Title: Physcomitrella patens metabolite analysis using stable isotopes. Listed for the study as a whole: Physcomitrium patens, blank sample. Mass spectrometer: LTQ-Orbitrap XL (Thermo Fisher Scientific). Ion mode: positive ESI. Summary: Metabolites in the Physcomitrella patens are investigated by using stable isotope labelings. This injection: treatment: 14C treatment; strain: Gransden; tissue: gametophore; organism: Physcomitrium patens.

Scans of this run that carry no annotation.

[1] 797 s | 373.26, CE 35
Mass,Height
180.16,65
216.11,12
226.20,30
244.15,999
250.24,210
251.32,38
286.29,201
309.24,57
314.15,781
355.11,13
357.07,17

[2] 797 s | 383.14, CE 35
Mass,Height
157.19,49
158.13,26
159.24,25
176.28,18
203.15,918
204.18,999
205.11,654
221.07,115
222.12,117
223.17,77
264.31,34
265.19,22
349.17,33
367.09,172

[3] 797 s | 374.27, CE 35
Mass,Height
244.12,763
245.14,941
250.20,96
251.26,249
252.24,60
282.04,168
286.19,116
287.30,281
310.23,78
311.12,124
314.14,323
315.19,999
328.02,65
328.90,74

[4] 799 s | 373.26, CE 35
Mass,Height
180.22,73
226.31,32
244.19,999
250.24,225
251.18,60
286.16,237
309.30,68
314.11,799
331.79,34
337.06,19
355.12,46
356.15,16
356.97,32
364.16,18

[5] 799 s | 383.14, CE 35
Mass,Height
157.11,39
158.22,50
203.11,808
204.14,999
205.15,687
221.07,136
222.20,104
223.24,96
264.03,69
265.24,39
344.01,37
349.14,56
367.07,311
371.08,57

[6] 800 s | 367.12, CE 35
Mass,Height
159.13,28
175.90,58
180.10,15
202.08,110
220.16,306
238.01,999
249.10,125
303.54,21
305.17,146
321.00,69
325.85,32
331.12,22
349.11,131
350.10,28

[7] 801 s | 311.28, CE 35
Mass,Height
180.23,32
196.16,644
197.20,194
224.29,104
225.30,37
252.25,999
253.24,454
265.10,67
265.98,56
282.10,32
284.00,39
292.10,31
293.11,42
295.11,32

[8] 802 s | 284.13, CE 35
Mass,Height
87.01,17
105.02,123
152.13,17
163.02,39
180.18,55
230.05,20
230.90,17
238.13,47
239.12,45
243.13,18
266.18,281
266.93,999
268.03,56
275.97,19

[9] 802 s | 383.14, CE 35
Mass,Height
157.16,35
175.25,11
203.15,999
221.20,109
263.05,23
337.05,15
342.08,19
347.21,15
365.15,122
367.18,10
367.95,14

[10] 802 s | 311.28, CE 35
Mass,Height
114.26,27
196.16,341
197.24,436
224.31,48
225.43,90
248.24,18
252.42,355
253.27,999
267.02,56
270.99,28
284.07,79
293.85,47
297.07,45
303.22,20

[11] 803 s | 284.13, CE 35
Mass,Height
87.16,21
105.11,117
134.24,28
163.04,54
180.10,33
238.18,46
239.08,31
241.93,21
247.25,21
265.10,176
266.15,224
266.91,999
267.99,101
269.23,21

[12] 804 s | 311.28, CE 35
Mass,Height
180.29,20
196.19,569
224.26,123
252.21,999
265.16,26
266.02,82
267.14,14
269.93,28
283.26,24
290.94,11
293.06,44
295.11,44
295.99,12
